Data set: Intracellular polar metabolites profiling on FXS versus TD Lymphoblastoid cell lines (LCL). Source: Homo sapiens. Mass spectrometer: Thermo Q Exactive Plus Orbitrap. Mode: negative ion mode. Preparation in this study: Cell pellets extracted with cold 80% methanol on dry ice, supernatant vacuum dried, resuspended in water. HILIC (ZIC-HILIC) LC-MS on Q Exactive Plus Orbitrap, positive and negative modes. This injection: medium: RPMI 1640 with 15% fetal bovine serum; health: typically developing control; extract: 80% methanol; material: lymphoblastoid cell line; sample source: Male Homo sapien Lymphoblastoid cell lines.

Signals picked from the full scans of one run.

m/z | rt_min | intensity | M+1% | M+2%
216.089 | 10.98 | 1.7e5 | - | -
164.046 | 10.98 | 1.7e5 | - | -
190.073 | 10.98 | 1.6e5 | - | -
150.030 | 10.98 | 1.6e5 | - | -
135.030 | 10.98 | 1.5e5 | - | -
117.020 | 10.98 | 1.5e5 | - | -
123.019 | 10.98 | 1.4e5 | - | -
152.046 | 10.98 | 1.4e5 | - | -
188.057 | 10.98 | 1.4e5 | - | -
201.078 | 10.98 | 1.4e5 | - | -
139.050 | 10.98 | 1.4e5 | - | -
116.024 | 10.98 | 1.4e5 | - | -
133.040 | 10.98 | 1.3e5 | - | -
214.073 | 10.98 | 1.3e5 | - | -
138.030 | 10.98 | 1.3e5 | - | -
210.078 | 10.98 | 1.3e5 | - | -
120.019 | 10.98 | 1.2e5 | - | -
216.919 | 10.98 | 1.2e5 | - | -
135.055 | 10.98 | 1.2e5 | - | -
140.045 | 10.98 | 1.2e5 | - | -
160.062 | 10.98 | 1.1e5 | - | -
191.057 | 10.98 | 1.1e5 | - | -
213.089 | 10.98 | 1.1e5 | - | -
193.072 | 10.98 | 1.1e5 | - | -
161.082 | 10.98 | 1.0e5 | - | -
96.055 | 10.98 | 1.0e5 | - | -
205.073 | 10.98 | 1.0e5 | - | -
196.062 | 10.98 | 1.0e5 | - | -
174.078 | 10.98 | 1.0e5 | - | -
178.061 | 10.98 | 1.0e5 | - | -
174.066 | 10.98 | 9.6e4 | - | -
200.057 | 10.98 | 9.6e4 | - | -
159.030 | 10.98 | 9.4e4 | - | -
151.050 | 10.98 | 9.4e4 | - | -
211.073 | 10.98 | 9.3e4 | - | -
84.019 | 10.98 | 9.2e4 | - | -
183.067 | 10.98 | 9.1e4 | - | -
135.019 | 10.98 | 8.9e4 | - | -
204.089 | 10.98 | 8.9e4 | - | -
162.078 | 10.98 | 8.9e4 | - | -
191.093 | 10.98 | 8.9e4 | - | -
176.046 | 10.98 | 8.9e4 | - | -
200.094 | 10.98 | 8.9e4 | - | -
165.077 | 10.98 | 8.8e4 | - | -
216.981 | 10.98 | 8.6e4 | - | -
135.067 | 10.98 | 8.3e4 | - | -
199.062 | 10.98 | 8.0e4 | - | -
115.014 | 10.98 | 8.0e4 | - | -
185.046 | 10.98 | 7.9e4 | - | -
203.093 | 10.98 | 7.8e4 | - | -
158.035 | 10.98 | 7.7e4 | - | -
176.057 | 10.98 | 7.6e4 | - | -
177.041 | 10.98 | 7.6e4 | - | -
156.056 | 10.98 | 7.5e4 | - | -
104.024 | 10.98 | 7.1e4 | - | -
118.004 | 10.98 | 7.0e4 | - | -
162.030 | 10.98 | 7.0e4 | - | -
123.030 | 10.98 | 6.8e4 | - | -
158.071 | 10.98 | 6.8e4 | - | -
155.036 | 10.98 | 6.6e4 | - | -
203.057 | 10.98 | 6.6e4 | - | -
154.061 | 10.98 | 6.6e4 | - | -
165.040 | 10.98 | 6.4e4 | - | -
242.105 | 10.98 | 6.4e4 | - | -
108.044 | 10.98 | 6.2e4 | - | -
188.093 | 10.98 | 6.2e4 | - | -
189.041 | 10.98 | 6.0e4 | - | -
169.051 | 10.98 | 5.9e4 | - | -
149.035 | 10.98 | 5.9e4 | - | -
126.030 | 10.98 | 5.9e4 | - | -
142.040 | 10.98 | 5.8e4 | - | -
141.030 | 10.98 | 5.5e4 | - | -
213.078 | 10.98 | 5.5e4 | - | -
176.082 | 10.98 | 5.5e4 | - | -
190.062 | 10.98 | 5.4e4 | - | -
126.019 | 10.98 | 5.4e4 | - | -
219.088 | 10.98 | 5.3e4 | - | -
182.046 | 10.98 | 5.2e4 | - | -
180.077 | 10.98 | 5.2e4 | - | -
244.084 | 10.98 | 5.1e4 | - | -
168.041 | 10.98 | 5.1e4 | - | -
192.077 | 10.98 | 4.9e4 | - | -
212.057 | 10.98 | 4.6e4 | - | -
155.045 | 10.98 | 4.6e4 | - | -
94.040 | 10.98 | 4.4e4 | - | -
207.088 | 10.98 | 4.3e4 | - | -
170.046 | 10.98 | 4.3e4 | - | -
257.116 | 10.98 | 4.0e4 | - | -
112.003 | 10.98 | 4.0e4 | - | -
119.060 | 11.00 | 7.8e4 | - | -
290.968 | 11.00 | 6.1e4 | - | -
114.055 | 11.08 | 3.9e5 | - | -
74.992 | 11.08 | 2.1e5 | - | -
191.027 | 11.08 | 1.3e5 | - | -
168.990 | 11.08 | 1.0e5 | - | -
503.947 | 11.08 | 9.5e4 | 32 | 12
521.958 | 11.08 | 5.3e4 | 23 | 14
402.011 | 11.08 | 5.2e4 | - | -
143.035 | 11.08 | 4.9e4 | - | -
137.023 | 11.08 | 4.4e4 | - | -
93.000 | 11.08 | 4.1e4 | - | -
251.470 | 11.10 | 1.8e5 | 22 | -
231.000 | 11.10 | 7.7e4 | - | -
458.949 | 11.10 | 5.1e4 | - | -
360.971 | 11.12 | 7.0e4 | 8 | -
293.998 | 11.12 | 6.5e4 | - | -
217.016 | 11.12 | 5.8e4 | - | -
294.994 | 11.15 | 2.4e5 | - | -
339.992 | 11.15 | 9.5e4 | - | -
91.029 | 11.17 | 3.9e5 | - | -
138.066 | 11.17 | 9.0e4 | - | -
199.062 | 11.17 | 7.2e4 | - | -
187.073 | 11.17 | 4.4e4 | - | -
180.077 | 11.17 | 4.2e4 | - | -
175.024 | 11.17 | 4.1e4 | - | -
149.054 | 11.17 | 4.0e4 | - | -
87.007 | 11.20 | 3.2e5 | - | -
604.071 | 11.20 | 9.7e4 | 20 | 7
134.864 | 11.20 | 4.5e4 | - | -
88.039 | 11.22 | 3.5e5 | - | -
205.035 | 11.22 | 5.5e4 | - | -
84.019 | 11.22 | 4.1e4 | - | -
185.111 | 11.22 | 3.9e4 | - | -
191.028 | 11.25 | 1.2e5 | - | -
191.012 | 11.25 | 1.2e5 | - | -
101.034 | 11.25 | 5.0e4 | - | -
114.055 | 11.27 | 4.2e5 | - | -
182.046 | 11.27 | 4.1e4 | - | -
98.035 | 11.27 | 4.0e4 | - | -
131.035 | 11.29 | 4.2e5 | - | -
91.029 | 11.29 | 3.9e5 | - | -
136.051 | 11.29 | 2.9e5 | - | -
369.000 | 11.30 | 6.5e4 | 8 | -
238.910 | 11.32 | 6.8e4 | - | -
143.034 | 11.34 | 6.4e4 | - | -
216.928 | 11.37 | 1.9e5 | - | -
304.079 | 11.37 | 1.1e5 | 9 | -
157.116 | 11.37 | 4.7e4 | - | -
136.051 | 11.39 | 3.5e5 | - | -
80.964 | 11.39 | 2.3e5 | - | -
138.066 | 11.39 | 1.0e5 | - | -
225.089 | 11.39 | 9.2e4 | - | -
174.946 | 11.39 | 7.2e4 | - | -
204.089 | 11.39 | 6.3e4 | - | -
203.093 | 11.39 | 6.3e4 | - | -
196.062 | 11.39 | 6.2e4 | - | -
156.056 | 11.39 | 5.8e4 | - | -
158.035 | 11.39 | 5.7e4 | - | -
151.062 | 11.39 | 5.7e4 | - | -
107.037 | 11.39 | 5.5e4 | - | -
152.926 | 11.39 | 5.4e4 | - | -
180.077 | 11.39 | 5.2e4 | - | -
97.003 | 11.39 | 4.6e4 | - | -
135.019 | 11.39 | 4.5e4 | - | -
144.066 | 11.39 | 4.4e4 | - | -
217.073 | 11.39 | 4.2e4 | - | -
185.046 | 11.39 | 4.1e4 | - | -
154.965 | 11.42 | 2.0e5 | - | -
314.906 | 11.42 | 6.5e4 | - | -
73.028 | 11.44 | 3.2e5 | - | -
91.029 | 11.46 | 2.8e5 | - | -
87.044 | 11.46 | 2.4e5 | - | -
90.970 | 11.46 | 2.3e5 | - | -
138.066 | 11.46 | 5.9e4 | - | -
254.914 | 11.46 | 4.3e4 | - | -
137.023 | 11.46 | 4.1e4 | - | -
128.034 | 11.49 | 3.8e5 | - | -
133.013 | 11.49 | 2.6e5 | - | -
117.018 | 11.49 | 2.1e5 | - | -
132.867 | 11.49 | 6.0e4 | - | -
157.129 | 11.49 | 4.9e4 | - | -
336.888 | 11.49 | 4.5e4 | - | -
134.864 | 11.49 | 4.3e4 | - | -
154.998 | 11.49 | 4.1e4 | - | -
191.010 | 11.51 | 7.0e4 | - | -
157.116 | 11.51 | 4.7e4 | - | -
161.008 | 11.54 | 4.8e4 | - | -
114.055 | 11.56 | 4.1e5 | - | -
91.029 | 11.56 | 4.0e5 | - | -
131.082 | 11.56 | 1.8e5 | - | -
422.088 | 11.56 | 1.6e5 | - | -
105.935 | 11.56 | 6.1e4 | - | -
157.129 | 11.56 | 4.5e4 | - | -
136.051 | 11.59 | 3.9e5 | - | -
96.959 | 11.59 | 2.2e5 | - | -
138.066 | 11.59 | 1.1e5 | - | -
203.093 | 11.59 | 5.3e4 | - | -
149.035 | 11.59 | 5.2e4 | - | -
137.096 | 11.59 | 4.5e4 | - | -
104.024 | 11.59 | 4.4e4 | - | -
172.957 | 11.59 | 4.2e4 | - | -
149.054 | 11.59 | 4.0e4 | - | -
157.117 | 11.66 | 4.5e4 | - | -
73.028 | 11.68 | 3.3e5 | - | -
136.051 | 11.68 | 2.5e5 | - | -
160.892 | 11.68 | 5.4e4 | - | -
147.029 | 11.71 | 1.1e5 | - | -
91.029 | 11.73 | 3.1e5 | - | -
96.959 | 11.73 | 2.1e5 | - | -
162.893 | 11.73 | 8.3e4 | - | -
271.473 | 11.73 | 5.8e4 | - | -
157.129 | 11.73 | 4.3e4 | - | -
543.952 | 11.74 | 2.0e5 | 27 | -
167.107 | 11.76 | 4.1e4 | - | -
87.007 | 11.78 | 2.0e5 | - | -
157.116 | 11.78 | 5.1e4 | - | -
76.990 | 11.78 | 4.1e4 | - | -
159.893 | 11.81 | 5.9e4 | - | -
107.037 | 11.81 | 5.2e4 | - | -
187.062 | 11.83 | 2.4e5 | - | -
216.089 | 11.83 | 1.5e5 | - | -
214.073 | 11.83 | 1.3e5 | - | -
200.094 | 11.83 | 1.1e5 | - | -
200.057 | 11.83 | 9.8e4 | - | -
212.094 | 11.83 | 8.9e4 | - | -
164.082 | 11.83 | 8.0e4 | - | -
159.030 | 11.83 | 7.8e4 | - | -
156.056 | 11.83 | 7.5e4 | - | -
158.035 | 11.83 | 7.5e4 | - | -
211.073 | 11.83 | 7.3e4 | - | -
204.089 | 11.83 | 6.8e4 | - | -
169.051 | 11.83 | 6.7e4 | - | -
119.060 | 11.83 | 5.7e4 | - | -
143.035 | 11.83 | 5.5e4 | - | -
199.062 | 11.83 | 5.3e4 | - | -
89.013 | 11.83 | 5.2e4 | - | -
218.068 | 11.83 | 5.0e4 | - | -
172.051 | 11.83 | 4.8e4 | - | -
212.057 | 11.83 | 4.2e4 | - | -
220.084 | 11.83 | 4.1e4 | - | -
108.019 | 11.85 | 3.8e5 | - | -
93.008 | 11.85 | 3.4e5 | - | -
147.067 | 11.85 | 3.3e5 | - | -
149.046 | 11.85 | 2.9e5 | - | -
137.035 | 11.85 | 2.6e5 | - | -
160.051 | 11.85 | 2.2e5 | - | -
119.024 | 11.85 | 2.2e5 | - | -
152.046 | 11.85 | 2.0e5 | - | -
94.003 | 11.85 | 1.8e5 | - | -
138.066 | 11.85 | 1.6e5 | - | -
166.061 | 11.85 | 1.6e5 | - | -
160.062 | 11.85 | 1.5e5 | - | -
117.020 | 11.85 | 1.5e5 | - | -
191.057 | 11.85 | 1.3e5 | - | -
213.089 | 11.85 | 1.2e5 | - | -
228.089 | 11.85 | 1.1e5 | - | -
162.078 | 11.85 | 1.1e5 | - | -
132.019 | 11.85 | 1.0e5 | - | -
203.093 | 11.85 | 9.8e4 | - | -
151.062 | 11.85 | 9.5e4 | - | -
135.067 | 11.85 | 9.5e4 | - | -
137.046 | 11.85 | 9.2e4 | - | -
203.057 | 11.85 | 8.6e4 | - | -
176.057 | 11.85 | 7.8e4 | - | -
94.040 | 11.85 | 7.5e4 | - | -
191.093 | 11.85 | 7.2e4 | - | -
229.084 | 11.85 | 7.1e4 | - | -
237.089 | 11.85 | 7.1e4 | - | -
158.071 | 11.85 | 7.0e4 | - | -
104.024 | 11.85 | 7.0e4 | - | -
155.035 | 11.85 | 6.3e4 | - | -
146.045 | 11.85 | 5.8e4 | - | -
255.100 | 11.85 | 5.8e4 | - | -
242.105 | 11.85 | 4.9e4 | - | -
213.078 | 11.85 | 4.8e4 | - | -
217.073 | 11.85 | 4.5e4 | - | -
164.065 | 11.85 | 4.4e4 | - | -
132.039 | 11.85 | 4.3e4 | - | -
215.093 | 11.85 | 4.3e4 | - | -
244.084 | 11.85 | 4.3e4 | - | -
219.088 | 11.85 | 4.3e4 | - | -
155.045 | 11.85 | 4.2e4 | - | -
182.046 | 11.85 | 4.2e4 | - | -
246.100 | 11.85 | 4.1e4 | - | -
253.085 | 11.85 | 4.1e4 | - | -
87.044 | 11.88 | 2.4e5 | - | -
238.870 | 11.88 | 1.4e5 | - | -
237.871 | 11.88 | 1.4e5 | - | -
234.872 | 11.88 | 1.1e5 | - | -
236.870 | 11.88 | 8.2e4 | - | -
156.894 | 11.88 | 5.4e4 | - | -
157.129 | 11.88 | 4.8e4 | - | -
579.028 | 11.88 | 1.2e5 | 18 | 5
88.039 | 11.90 | 3.3e5 | - | -
239.871 | 11.93 | 8.4e4 | - | -
248.024 | 11.93 | 6.1e4 | - | -
240.871 | 11.95 | 1.9e5 | - | -
91.029 | 11.98 | 4.3e5 | 6 | -
128.034 | 11.98 | 3.8e5 | - | -
96.959 | 11.98 | 1.6e5 | - | -
242.873 | 12.00 | 8.1e4 | - | -
138.066 | 12.02 | 1.8e5 | - | -
158.943 | 12.02 | 1.2e5 | - | -
124.051 | 12.05 | 3.6e5 | - | -
202.073 | 12.05 | 2.5e5 | - | -
94.003 | 12.05 | 2.4e5 | - | -
177.077 | 12.05 | 2.4e5 | - | -
164.046 | 12.05 | 2.0e5 | - | -
190.073 | 12.05 | 1.8e5 | - | -
135.030 | 12.05 | 1.6e5 | - | -
138.030 | 12.05 | 1.6e5 | - | -
134.071 | 12.05 | 1.5e5 | - | -
188.057 | 12.05 | 1.4e5 | - | -
146.071 | 12.05 | 1.4e5 | - | -
140.046 | 12.05 | 1.4e5 | - | -
160.062 | 12.05 | 1.3e5 | - | -
210.078 | 12.05 | 1.3e5 | - | -
135.055 | 12.05 | 1.3e5 | - | -
161.082 | 12.05 | 1.3e5 | - | -
117.020 | 12.05 | 1.2e5 | - | -
225.089 | 12.05 | 1.1e5 | 15 | -
178.061 | 12.05 | 1.1e5 | - | -
196.062 | 12.05 | 1.0e5 | - | -
96.055 | 12.05 | 9.7e4 | - | -
193.072 | 12.05 | 9.5e4 | - | -
183.067 | 12.05 | 9.3e4 | - | -
177.041 | 12.05 | 8.6e4 | - | -
165.077 | 12.05 | 8.0e4 | - | -
135.019 | 12.05 | 7.6e4 | - | -
97.003 | 12.05 | 7.3e4 | - | -
199.073 | 12.05 | 7.1e4 | - | -
232.084 | 12.05 | 7.0e4 | - | -
243.100 | 12.05 | 6.8e4 | - | -
162.030 | 12.05 | 6.8e4 | - | -
176.057 | 12.05 | 6.8e4 | - | -
189.041 | 12.05 | 6.8e4 | - | -
211.073 | 12.05 | 6.7e4 | - | -
182.056 | 12.05 | 6.6e4 | - | -
218.068 | 12.05 | 6.5e4 | - | -
156.056 | 12.05 | 6.2e4 | - | -
239.105 | 12.05 | 6.1e4 | - | -
72.992 | 12.05 | 5.3e4 | - | -
240.089 | 12.05 | 5.2e4 | - | -
223.074 | 12.05 | 5.2e4 | - | -
180.077 | 12.05 | 5.1e4 | - | -
201.089 | 12.05 | 5.1e4 | - | -
207.088 | 12.05 | 5.1e4 | - | -
188.093 | 12.05 | 5.0e4 | - | -
168.041 | 12.05 | 4.8e4 | - | -
112.003 | 12.05 | 4.6e4 | - | -
176.082 | 12.05 | 4.6e4 | - | -
181.072 | 12.05 | 4.4e4 | - | -
230.068 | 12.05 | 4.3e4 | - | -
194.057 | 12.05 | 4.1e4 | - | -
192.077 | 12.05 | 4.1e4 | - | -
135.038 | 12.05 | 4.1e4 | - | -
174.041 | 12.05 | 4.0e4 | - | -
89.013 | 12.05 | 4.0e4 | - | -
139.014 | 12.05 | 4.0e4 | - | -
170.046 | 12.05 | 4.0e4 | - | -
100.984 | 12.07 | 2.6e5 | - | -
120.019 | 12.07 | 1.1e5 | - | -
146.054 | 12.07 | 1.1e5 | - | -
200.057 | 12.07 | 1.0e5 | - | -
84.019 | 12.07 | 1.0e5 | - | -
176.941 | 12.07 | 9.5e4 | - | -
174.078 | 12.07 | 9.4e4 | - | -
98.035 | 12.07 | 9.1e4 | - | -
135.067 | 12.07 | 9.0e4 | - | -
76.003 | 12.07 | 8.9e4 | - | -
104.024 | 12.07 | 7.5e4 | - | -
149.035 | 12.07 | 5.9e4 | - | -
142.040 | 12.07 | 5.5e4 | - | -
153.030 | 12.07 | 5.2e4 | - | -
123.030 | 12.07 | 5.0e4 | - | -
76.987 | 12.07 | 4.9e4 | - | -
149.054 | 12.07 | 4.8e4 | - | -
190.062 | 12.07 | 4.8e4 | - | -
213.078 | 12.07 | 4.7e4 | - | -
169.051 | 12.07 | 4.7e4 | - | -
158.071 | 12.07 | 4.6e4 | - | -
172.051 | 12.07 | 4.1e4 | - | -
193.123 | 12.07 | 4.0e4 | - | -
115.014 | 12.10 | 6.0e4 | - | -
126.019 | 12.10 | 5.0e4 | - | -
141.030 | 12.10 | 5.0e4 | - | -
126.030 | 12.10 | 4.6e4 | - | -
141.066 | 12.12 | 4.2e4 | - | -
118.950 | 12.17 | 5.8e4 | - | -
141.091 | 12.19 | 1.9e5 | - | -
132.867 | 12.19 | 6.2e4 | - | -
183.138 | 12.19 | 4.3e4 | - | -
131.035 | 12.22 | 3.4e5 | - | -
136.051 | 12.22 | 3.0e5 | - | -
87.044 | 12.22 | 2.0e5 | - | -
157.129 | 12.22 | 4.4e4 | - | -
73.028 | 12.24 | 2.9e5 | - | -
157.116 | 12.27 | 5.3e4 | - | -
192.919 | 12.29 | 4.1e4 | - | -
134.046 | 12.32 | 3.0e5 | - | -
90.932 | 12.32 | 4.3e4 | - | -
133.991 | 12.32 | 4.1e4 | - | -
114.055 | 12.34 | 3.8e5 | - | -
178.061 | 12.34 | 8.7e4 | - | -
260.893 | 12.34 | 4.8e4 | - | -
176.082 | 12.34 | 4.5e4 | - | -
91.029 | 12.37 | 4.0e5 | 6 | -
88.039 | 12.37 | 3.7e5 | - | -
120.056 | 12.37 | 3.5e5 | 6 | -
175.062 | 12.37 | 3.1e5 | - | -
